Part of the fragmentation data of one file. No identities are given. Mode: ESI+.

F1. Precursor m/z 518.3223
104.1077:71; 124.0695:4; 146.9821:19; 168.8412:4; 295.9428:4; 313.2730:5; 332.8166:4; 359.9583:4; 432.9281:4; 438.3232:4; 458.2350:19; 459.2471:100; 473.6616:4; 480.7341:4; 493.5648:4; 503.7496:4; 507.7662:4; 518.3207:72

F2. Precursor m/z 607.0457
134.1682:4; 136.8265:4; 176.0210:4; 197.9899:4; 198.9977:39; 253.7396:4; 311.1378:4; 313.2469:4; 331.1808:4; 335.0131:100; 402.9856:5; 471.0287:54; 472.0319:6; 488.0781:5; 503.7971:5; 577.2205:4; 581.9522:4; 607.0447:28

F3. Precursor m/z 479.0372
105.0714:23; 105.1069:25; 114.0473:23; 166.9187:27; 176.8063:23; 194.7791:25; 213.9804:23; 283.1267:26; 315.0141:26; 325.3358:25; 422.2928:23; 424.4218:30; 441.4035:22; 443.8268:25; 453.1521:27; 465.7857:25; 479.0360:100

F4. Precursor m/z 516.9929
104.1076:69; 108.1178:4; 146.9821:22; 185.9758:4; 188.1037:4; 218.9023:4; 302.9384:4; 311.2574:5; 335.6927:4; 361.3413:4; 366.9607:7; 380.9762:22; 409.3786:4; 457.2313:100; 458.2346:23; 485.7295:4; 491.2549:4; 516.9924:19

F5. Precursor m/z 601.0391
126.0176:6; 137.8690:6; 157.1422:7; 159.0055:8; 234.1111:6; 241.1160:6; 263.7711:6; 313.0316:9; 328.0500:9; 329.0049:7; 366.6830:8; 391.3858:6; 410.0479:6; 410.2339:7; 450.0504:10; 464.0664:7; 555.5510:7; 601.0366:100

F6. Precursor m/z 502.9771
104.1078:7; 149.8538:7; 181.9435:7; 207.1260:7; 230.9456:34; 299.1509:7; 351.9905:8; 366.9609:100; 379.3571:8; 421.5029:7; 432.5096:7; 435.6588:7; 443.2529:9; 445.7801:7; 471.8672:7; 477.6934:7; 482.0250:7; 502.9761:34

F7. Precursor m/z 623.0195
115.8495:3; 133.9777:3; 156.8638:3; 198.9977:3; 214.9716:17; 238.1878:4; 238.1910:3; 350.9869:100; 370.0807:3; 487.0024:72; 518.0649:3; 521.2137:3; 542.6049:3; 567.2623:3; 599.7960:4; 617.5989:3; 617.9554:3; 623.0182:74

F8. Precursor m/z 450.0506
159.0055:100; 177.0159:14; 295.0208:25; 313.0311:58; 314.0346:18; 450.0504:22

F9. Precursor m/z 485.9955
198.9976:56; 213.0133:47; 213.9637:15; 214.9715:34; 250.8701:7; 268.2523:8; 321.8281:8; 322.7111:7; 323.0974:7; 335.0128:37; 337.0014:7; 349.0284:35; 350.0318:12; 350.9869:100; 374.2491:7; 388.9216:8; 391.1557:8; 464.7577:8

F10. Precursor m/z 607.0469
197.9899:14; 198.9977:55; 334.0053:3; 335.0132:100; 471.0289:45; 472.0320:3; 607.0453:27

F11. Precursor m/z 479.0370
138.0131:17; 146.0517:18; 181.2261:17; 184.0733:19; 194.9945:16; 209.1677:16; 282.8914:18; 283.9930:18; 286.9808:19; 288.0884:19; 314.8218:17; 326.2104:21; 343.7519:19; 350.8582:16; 352.8482:19; 419.2551:32; 472.4144:16; 479.0360:100

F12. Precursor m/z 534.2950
104.1077:58; 155.0950:5; 165.9414:5; 177.0215:5; 230.8669:5; 278.2932:5; 283.0602:5; 332.0753:5; 354.0362:6; 423.3463:5; 458.4742:5; 462.3781:6; 475.2208:41; 482.7342:6; 491.2184:5; 509.8471:5; 516.2532:5; 534.2944:100

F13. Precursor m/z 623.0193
159.0864:4; 194.8297:4; 198.9976:5; 213.9636:5; 214.9716:37; 238.2006:5; 254.0246:4; 336.0161:5; 350.9869:100; 351.9900:5; 375.9943:5; 417.1640:4; 425.9424:4; 487.0030:62; 491.2501:4; 518.5631:4; 562.5936:5; 623.0186:36

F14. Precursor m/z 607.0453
140.0792:3; 197.9897:6; 198.9976:13; 207.9846:4; 286.0122:3; 315.7657:4; 321.9753:3; 335.0133:60; 386.1465:4; 403.0066:3; 471.0288:72; 472.0320:6; 491.1972:4; 498.1529:4; 500.1559:4; 557.3906:4; 593.6987:3; 607.0449:100

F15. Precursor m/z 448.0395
159.0054:100; 169.1690:7; 176.0080:63; 196.9376:7; 234.0323:8; 280.0090:7; 294.0128:7; 295.0208:25; 310.9945:27; 311.9976:8; 312.0233:41; 313.0310:38; 313.8127:7; 334.9469:7; 347.2199:7; 402.3319:7; 417.6999:7; 448.0389:27

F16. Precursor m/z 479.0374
106.8904:48; 124.1209:48; 163.0159:50; 192.8849:55; 206.0554:100; 228.8266:54; 229.1560:50; 230.9608:50; 254.9695:47; 327.0711:60; 339.9797:48; 349.3660:58; 376.9545:48; 410.7846:48; 421.0114:52; 438.8104:51; 472.9859:47; 479.0369:95

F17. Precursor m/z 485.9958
126.1159:6; 175.0990:5; 198.9979:27; 200.1422:5; 212.9563:5; 213.9638:6; 214.9717:10; 227.1583:5; 256.1021:6; 256.8313:5; 315.2462:5; 335.0131:9; 336.0162:8; 349.0288:28; 349.9794:16; 350.9872:100; 356.4373:5; 411.9593:5

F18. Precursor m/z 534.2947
104.1077:62; 105.9956:7; 108.0689:6; 123.9957:7; 150.9991:6; 161.1619:6; 265.8892:6; 269.9381:7; 317.3783:7; 345.3333:6; 361.4123:6; 369.7821:6; 395.9974:6; 475.2209:28; 496.1499:7; 510.9159:6; 525.6810:6; 534.2944:100

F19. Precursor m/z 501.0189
134.1492:6; 148.9231:6; 214.9717:11; 230.7943:7; 255.7400:7; 261.2785:7; 268.1758:7; 295.9612:7; 296.2070:7; 343.4033:7; 350.9871:46; 363.9044:7; 365.0026:75; 377.8033:7; 403.2488:7; 406.1927:7; 453.8440:7; 501.0186:100

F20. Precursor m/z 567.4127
173.0212:15; 184.8708:15; 199.7630:16; 226.7829:14; 265.3116:15; 295.0207:50; 295.8540:14; 335.2810:14; 351.1404:14; 379.4207:14; 431.0366:100; 449.8975:14; 452.7778:15; 491.1600:15; 496.5329:16; 509.5140:15; 513.0095:14; 514.8356:16

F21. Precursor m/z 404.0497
118.0868:6; 159.0054:23; 178.1709:5; 201.1643:5; 211.7984:5; 267.0257:9; 268.0337:100; 269.0416:10; 270.3252:5; 295.8123:5; 300.1118:5; 337.0125:5; 345.1891:8; 372.8993:6; 383.9762:6; 386.1205:5; 404.0491:30

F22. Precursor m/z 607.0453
104.0371:5; 106.1200:5; 107.0622:5; 182.0845:5; 198.9976:41; 203.2473:5; 222.1013:5; 261.7256:5; 274.2440:5; 287.9361:5; 327.2186:5; 334.0691:4; 335.0129:100; 336.0702:5; 471.0284:41; 491.2247:5; 491.2328:6; 607.0444:27

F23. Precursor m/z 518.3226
104.1076:86; 146.9821:25; 156.9935:6; 172.1508:6; 230.1983:6; 233.2218:6; 242.9678:6; 286.2136:6; 311.3199:7; 341.0063:6; 364.9166:6; 367.9642:8; 451.0291:6; 458.2342:12; 459.2474:68; 489.9969:7; 516.3429:7; 518.3203:100

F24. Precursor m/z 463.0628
159.0055:27; 160.1704:5; 173.0210:30; 178.7923:6; 181.7926:6; 202.8551:6; 292.2222:7; 305.9718:6; 313.0311:34; 326.0390:8; 327.0465:47; 375.8331:6; 377.1083:6; 382.4370:7; 406.8771:7; 412.4996:6; 413.8159:6; 463.0627:100

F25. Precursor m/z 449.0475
120.1313:6; 131.9310:7; 159.0055:33; 194.1130:7; 251.7334:7; 263.7173:7; 271.2365:7; 295.0206:8; 313.0312:69; 321.1050:7; 337.8336:7; 348.8550:6; 383.2959:7; 388.9349:8; 391.1131:6; 395.2915:7; 439.0602:7; 449.0470:100

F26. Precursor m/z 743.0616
140.0685:7; 208.9008:5; 215.8245:5; 243.9626:6; 261.0866:6; 335.0129:21; 452.3710:6; 469.9547:6; 471.0285:47; 491.2277:5; 556.2335:6; 585.6578:6; 606.0358:6; 607.0444:52; 618.2350:6; 659.7039:7; 735.7875:6; 743.0596:100

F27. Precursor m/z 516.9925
104.1077:71; 146.9821:27; 150.0399:3; 193.0319:3; 230.9453:4; 290.2997:4; 296.2986:3; 311.2575:5; 336.9045:3; 361.9689:3; 366.9610:12; 380.9761:12; 411.0066:3; 440.9089:3; 457.2315:100; 458.2344:26; 491.2064:4; 516.9927:6

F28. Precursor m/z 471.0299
197.9899:4; 198.9977:50; 335.0131:100; 336.0164:12; 471.0286:73

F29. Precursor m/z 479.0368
118.8633:50; 122.0078:50; 159.0076:45; 176.2028:53; 206.0549:56; 231.2746:51; 236.0304:50; 239.8931:47; 292.3451:53; 336.6591:50; 349.0070:48; 354.1861:45; 389.2766:52; 400.4024:45; 419.2541:59; 433.9329:56; 474.3903:52; 479.0363:100

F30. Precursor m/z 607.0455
110.0858:5; 126.0619:5; 153.8101:5; 197.9900:6; 198.9978:38; 207.8142:5; 225.0841:5; 227.8008:5; 231.9282:5; 249.1194:5; 271.0266:5; 335.0131:71; 360.3232:5; 471.0286:65; 505.2292:5; 541.9177:6; 565.1204:5; 607.0446:100

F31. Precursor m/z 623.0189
109.9992:4; 203.0066:4; 214.9714:19; 238.2024:5; 257.1467:4; 335.0129:4; 350.9868:100; 352.7043:4; 391.0421:4; 396.0596:4; 473.2290:4; 484.3818:4; 487.0026:97; 507.2781:4; 511.7638:4; 543.5441:4; 544.3425:4; 623.0182:89

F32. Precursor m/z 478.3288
205.2218:3; 206.0551:16; 213.8363:3; 267.1192:2; 278.0961:3; 296.8723:3; 307.0232:3; 307.1541:3; 324.7650:2; 329.0579:3; 341.0300:3; 375.8237:3; 417.5081:3; 424.8594:2; 447.6883:3; 463.4883:3; 467.2456:3; 478.3280:100

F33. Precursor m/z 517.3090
104.1077:100; 119.0944:5; 146.9821:46; 167.8295:5; 267.1886:5; 311.2574:8; 366.8744:5; 380.9765:11; 381.7887:5; 390.4478:6; 404.6772:6; 439.9720:5; 449.2305:5; 457.2315:86; 458.2348:35; 459.2473:56; 474.5117:6; 517.3078:26

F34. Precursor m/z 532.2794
104.1077:34; 124.1524:5; 142.1499:5; 162.9558:5; 229.1613:5; 352.2558:4; 363.7852:5; 388.1705:5; 396.9778:5; 410.2992:5; 424.7236:5; 458.3898:5; 473.2052:45; 473.2257:6; 490.0339:5; 513.0187:5; 520.1965:5; 532.2786:100

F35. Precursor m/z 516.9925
104.1076:49; 146.0072:6; 146.9820:9; 189.9751:6; 236.9591:6; 301.1687:7; 311.2573:9; 376.3953:7; 380.9763:10; 425.3576:6; 457.2314:100; 458.2346:10; 466.5164:7; 485.2412:6; 491.1796:8; 495.6607:6; 504.0252:7; 516.9918:10

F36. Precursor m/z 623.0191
238.1845:6; 238.1881:5; 243.9592:4; 271.7192:4; 350.9871:26; 361.9503:5; 381.7526:4; 388.8677:4; 416.9507:5; 440.6876:5; 454.4108:4; 475.9263:4; 487.0027:46; 510.0431:5; 517.8011:4; 529.4100:4; 570.5259:4; 623.0187:100

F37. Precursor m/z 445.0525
159.0054:9; 173.0211:12; 176.7879:8; 188.0333:7; 210.7855:8; 211.8176:7; 263.7823:7; 265.0465:11; 295.0206:37; 309.0363:61; 327.1565:7; 341.7543:7; 354.3331:7; 382.2220:7; 393.8937:7; 396.0223:7; 425.0184:7; 445.0518:100

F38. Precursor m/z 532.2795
104.1076:50; 178.1055:4; 221.2287:4; 298.1263:4; 301.0717:4; 313.8384:4; 342.2632:4; 368.2651:4; 386.4366:4; 389.9300:5; 459.2181:4; 473.2049:41; 473.2266:6; 488.7268:4; 491.1975:5; 503.1029:5; 530.5062:4; 532.2785:100

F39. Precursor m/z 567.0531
146.0297:6; 159.0055:21; 207.1954:6; 228.2375:6; 275.2776:6; 288.8930:6; 295.0206:32; 307.6854:6; 326.1922:6; 343.0811:6; 370.0547:6; 374.7194:6; 431.0364:100; 450.0301:6; 491.2299:7; 491.2381:7; 504.7324:6; 567.0520:25

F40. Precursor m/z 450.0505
111.8808:4; 134.9397:4; 159.0055:96; 160.0089:8; 177.0160:10; 209.9237:5; 243.2117:5; 284.6849:4; 295.0206:23; 296.0240:9; 313.0312:100; 314.0345:27; 324.9484:5; 344.8381:4; 371.1889:4; 424.7456:5; 445.2259:5; 450.0507:59

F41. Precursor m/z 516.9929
104.1076:100; 146.9821:43; 156.0059:6; 156.9885:6; 211.1043:6; 230.9452:9; 243.0895:6; 244.9607:6; 270.3255:6; 310.9846:6; 311.2572:29; 352.2141:6; 380.9764:10; 398.2897:6; 457.2306:59; 458.2349:11; 458.4268:6; 491.2351:8

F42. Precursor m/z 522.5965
104.1077:52; 165.0624:9; 184.0734:100; 184.9526:9; 239.1136:9; 244.0541:9; 284.7415:9; 310.8412:10; 327.2362:9; 351.7584:9; 365.7382:10; 385.2329:9; 390.0575:9; 421.4265:9; 483.4864:9; 491.3597:10; 520.8453:10; 522.5954:51

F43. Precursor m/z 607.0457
139.1756:7; 147.9268:7; 184.0735:7; 197.9900:13; 198.9978:47; 233.1533:7; 238.3024:10; 291.0978:7; 335.0133:84; 336.0166:8; 439.9584:7; 455.7951:8; 471.0289:91; 472.0318:8; 540.9333:7; 577.6915:7; 605.0603:7; 607.0450:100

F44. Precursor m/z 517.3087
104.1077:100; 146.9822:60; 151.9710:6; 214.1842:6; 232.2454:6; 311.3482:6; 327.1668:6; 337.0099:6; 366.9612:7; 379.6521:6; 380.9765:22; 445.9519:7; 457.2318:72; 458.2350:11; 459.2472:56; 459.7087:7; 491.1921:9; 517.3089:45

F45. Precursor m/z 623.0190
151.9070:3; 175.1834:4; 177.9809:3; 214.9716:6; 238.2059:5; 269.9624:3; 326.6848:4; 350.9869:45; 360.7326:4; 391.3908:3; 454.3457:4; 472.1952:4; 477.3025:4; 480.3912:4; 483.3087:3; 487.0023:65; 515.4606:4; 623.0184:100

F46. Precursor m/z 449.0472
102.9157:4; 117.9849:4; 159.0056:31; 186.1507:4; 242.0262:4; 247.1956:4; 261.2122:4; 295.0207:20; 304.0033:4; 308.7225:4; 313.0312:36; 317.7971:4; 322.6862:4; 329.3365:4; 332.3212:4; 363.9460:4; 414.8738:4; 449.0471:100

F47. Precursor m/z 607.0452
197.9896:7; 198.9975:35; 206.8471:5; 304.0864:5; 335.0127:97; 345.4081:5; 363.7402:5; 421.4644:5; 443.6658:5; 453.4028:5; 463.3687:5; 471.0284:78; 511.8843:5; 515.7242:6; 521.4585:7; 578.0448:5; 590.1530:5; 607.0444:100

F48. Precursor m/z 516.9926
104.1076:51; 146.9821:28; 282.9936:5; 294.7701:5; 311.2570:8; 342.2109:5; 366.9606:6; 367.8904:6; 380.9766:8; 382.7146:5; 414.4485:5; 434.8318:5; 457.2312:100; 458.2347:20; 470.5761:6; 472.9937:5; 505.4165:6; 516.9918:33

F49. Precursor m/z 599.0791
107.9124:6; 137.9743:5; 149.1813:5; 156.0405:5; 200.7927:5; 302.1554:6; 322.8011:5; 333.8713:5; 335.1016:5; 392.1928:6; 429.9505:5; 433.9690:5; 449.0468:5; 454.7881:5; 463.0625:28; 523.7696:5; 529.8724:6; 599.0784:100

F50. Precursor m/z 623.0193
151.8075:4; 204.2265:4; 214.9715:17; 238.2009:5; 238.2038:5; 243.8770:4; 270.8709:5; 350.9869:99; 390.7850:4; 399.8482:4; 452.5497:5; 467.2086:4; 467.9831:4; 487.0023:94; 525.9656:4; 535.8052:5; 608.8945:5; 623.0182:100

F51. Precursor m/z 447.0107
159.0055:14; 173.0210:13; 174.0242:7; 174.9793:43; 187.8041:6; 219.0547:7; 249.0084:7; 264.7871:7; 275.8171:7; 310.0440:11; 310.9945:100; 312.0232:11; 347.2881:7; 366.9782:7; 377.3513:6; 394.0409:7; 420.8230:6; 447.0103:48

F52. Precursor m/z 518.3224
104.1077:100; 146.9821:9; 155.9657:5; 181.1318:4; 236.1509:5; 313.2727:6; 338.3578:5; 414.4917:4; 430.0009:5; 431.0501:4; 437.9053:4; 451.0749:4; 458.2353:8; 459.2472:79; 491.2303:5; 509.9899:4; 516.2728:5; 518.3204:82

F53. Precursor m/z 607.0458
173.8743:3; 197.9898:20; 198.9977:70; 322.2917:3; 335.0129:100; 335.3971:4; 343.9251:3; 352.3336:4; 367.2401:3; 404.7048:3; 426.4370:3; 471.0287:67; 472.0314:3; 477.8833:3; 489.0263:3; 550.6971:3; 563.9279:3; 607.0446:87

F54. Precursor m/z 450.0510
134.0154:5; 145.9532:6; 159.0055:100; 177.0159:25; 180.1297:5; 187.9944:6; 207.2160:7; 209.1012:6; 227.8328:5; 295.0208:27; 300.6815:6; 302.8152:6; 313.0313:42; 314.0349:13; 398.7208:6; 417.4500:6; 431.4453:6; 450.0504:20

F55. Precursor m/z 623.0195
136.0130:5; 176.0903:5; 184.9750:5; 185.1907:5; 238.2074:8; 281.8055:5; 339.8875:5; 350.9868:31; 360.2884:5; 436.9431:5; 485.8078:5; 487.0025:47; 494.4285:5; 502.0352:5; 533.6199:5; 546.6874:5; 598.7354:5; 623.0185:100

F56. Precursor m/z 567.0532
159.0054:9; 213.1907:8; 232.7630:7; 244.0309:8; 295.0206:21; 327.3061:7; 331.3651:8; 335.3577:8; 346.9980:7; 396.9033:8; 431.0359:48; 432.0390:7; 494.0093:7; 516.0518:7; 523.5208:7; 538.3340:8; 554.7669:8; 567.0525:100

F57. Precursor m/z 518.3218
101.0017:4; 104.1077:87; 146.9821:8; 171.0384:5; 172.9558:5; 176.9420:5; 227.7872:5; 248.7760:5; 277.0368:4; 288.8784:4; 313.2733:5; 313.3182:4; 429.3778:5; 436.7332:5; 458.2350:21; 459.2472:79; 460.2505:18; 518.3206:100

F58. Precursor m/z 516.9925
104.1076:100; 111.9465:5; 116.8382:5; 135.9432:5; 136.9559:6; 146.9821:67; 176.0880:5; 289.8496:5; 311.2573:37; 392.6638:5; 404.2692:6; 457.2311:93; 458.2344:32; 468.9786:6; 491.2995:7; 493.1466:5; 495.6752:5; 502.1660:7

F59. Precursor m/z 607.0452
197.9896:15; 198.9975:98; 228.8001:4; 238.2952:3; 238.2983:5; 301.1885:4; 317.8630:3; 335.0128:100; 340.6913:4; 433.4526:3; 445.0366:4; 463.7518:3; 471.0289:35; 487.8579:4; 491.2799:4; 496.1035:3; 513.2203:3; 543.9644:4

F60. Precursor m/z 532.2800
104.1076:100; 112.0670:6; 166.0496:6; 167.9558:6; 261.9271:8; 314.0106:7; 316.9473:6; 329.2692:7; 335.2762:6; 364.1002:7; 396.3752:7; 444.7282:7; 449.4773:6; 473.2047:44; 473.2257:12; 503.2270:6; 507.2753:7; 532.2782:38

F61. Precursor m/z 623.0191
122.0189:3; 132.8526:3; 214.9715:11; 238.2014:4; 350.9870:64; 487.0029:86; 488.0058:10; 554.0444:3; 623.0187:100

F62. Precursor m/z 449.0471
106.0842:3; 146.1490:4; 151.8899:3; 151.9741:4; 159.0054:25; 181.1969:3; 204.8261:3; 238.0226:4; 260.9168:3; 286.7827:3; 312.0233:5; 313.0311:23; 322.7439:4; 350.9108:5; 363.3188:3; 374.3061:3; 395.1410:3; 449.0468:100

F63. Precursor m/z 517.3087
104.1076:100; 118.9326:4; 146.9821:23; 160.1589:4; 176.9568:5; 194.2115:5; 230.0538:4; 230.9452:4; 245.9300:4; 311.2574:14; 415.0014:4; 420.2031:4; 445.9761:4; 457.2312:88; 458.2345:22; 459.0449:4; 459.2471:34; 517.3080:51

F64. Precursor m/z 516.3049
104.1076:69; 128.8586:5; 130.1681:5; 146.9821:29; 174.1268:5; 199.7789:5; 248.9513:5; 269.1398:5; 280.7550:5; 311.2573:11; 319.0542:5; 355.7627:5; 362.9620:5; 457.2312:86; 472.2638:6; 499.5783:6; 505.7311:6; 516.3046:100

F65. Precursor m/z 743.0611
100.9082:5; 167.9115:5; 198.9976:6; 214.0644:5; 214.9193:5; 298.9575:5; 335.0131:25; 355.0982:5; 355.2257:6; 445.9575:5; 471.0289:66; 481.1452:5; 602.2354:6; 607.0449:67; 614.0392:5; 627.5891:6; 714.1483:5; 743.0596:100

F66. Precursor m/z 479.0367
145.0289:20; 146.9821:24; 177.0117:20; 181.0262:25; 202.1296:19; 206.0553:75; 210.8549:20; 212.0982:21; 271.7156:19; 310.1147:22; 327.6557:19; 405.1283:19; 419.2548:100; 420.2582:23; 436.3652:19; 445.8332:25; 476.1794:19; 479.0363:27

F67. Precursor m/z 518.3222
104.1076:57; 147.8750:4; 147.9444:4; 153.1306:4; 193.9745:4; 222.0703:5; 254.7283:4; 313.2216:4; 318.0859:4; 328.8132:4; 329.3497:5; 340.9214:4; 372.8184:4; 454.1996:4; 457.2311:5; 458.2346:7; 459.2469:32; 518.3198:100

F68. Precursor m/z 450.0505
159.0054:100; 176.8557:4; 177.0159:18; 197.2258:4; 204.9888:4; 241.7652:4; 284.2662:4; 295.0206:14; 303.3744:4; 313.0312:57; 314.0345:14; 334.2244:4; 354.0129:5; 394.4526:4; 414.4612:4; 415.8937:4; 416.3363:4; 450.0504:40

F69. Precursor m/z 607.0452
142.0533:4; 159.0827:4; 198.9977:30; 257.9215:5; 263.1430:4; 310.7068:4; 335.0128:100; 351.0036:5; 351.0421:4; 377.2268:5; 410.9649:5; 470.0199:5; 470.2234:4; 471.0287:67; 491.3013:6; 520.4238:5; 578.1338:5; 607.0443:36

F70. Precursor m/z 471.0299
116.9507:4; 158.0807:4; 180.9871:7; 198.9976:93; 225.2613:4; 239.9857:4; 280.1036:4; 315.3210:4; 335.0130:100; 335.1122:4; 386.9594:4; 393.6832:4; 400.3539:4; 420.2257:4; 450.8624:4; 453.4675:4; 456.2391:4; 471.0287:52

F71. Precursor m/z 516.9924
104.1076:56; 105.9494:6; 146.9820:31; 155.0671:6; 155.9722:6; 161.0099:7; 176.9815:7; 176.9834:6; 217.9365:6; 311.2573:21; 311.2946:6; 322.7628:7; 457.2308:100; 458.2342:9; 468.0254:6; 482.4593:6; 509.2812:6; 513.3096:6

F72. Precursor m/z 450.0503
144.0061:17; 153.0617:15; 159.0054:100; 164.9541:14; 179.8257:14; 240.2892:16; 295.0209:17; 304.0006:14; 313.0310:83; 314.0344:29; 331.3229:14; 354.8295:15; 362.9342:14; 380.1117:15; 391.7667:14; 407.8255:14; 433.5084:14; 450.0502:66

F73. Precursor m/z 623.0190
214.9713:8; 238.1981:8; 238.2009:8; 291.0592:6; 325.0846:7; 328.7820:7; 350.9869:27; 355.8729:6; 377.2180:6; 398.2039:6; 442.6676:7; 451.9030:6; 487.0027:33; 540.2408:7; 559.4033:6; 570.1077:7; 600.4254:7; 623.0189:100

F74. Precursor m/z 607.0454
197.9898:7; 198.9977:30; 286.9307:5; 291.7433:4; 307.9612:5; 335.0130:100; 335.1349:5; 388.9539:4; 405.1772:5; 471.0287:86; 472.0320:9; 503.2928:5; 529.4179:5; 548.3279:5; 589.7613:5; 592.6448:5; 601.2371:6; 607.0449:69

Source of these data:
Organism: Bathymodiolus puteoserpentis
Sample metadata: method: AP-MALDI imaging, DHB matrix, positive mode
Project: MetaboLights MTBLS805 - GNPS Spatial metabolomics of in situ, host-microbe interactions (On-tissue MALDI imaging MS/MS assay)
Keywords: GNPS Metabolomics MetaboLights
MassIVE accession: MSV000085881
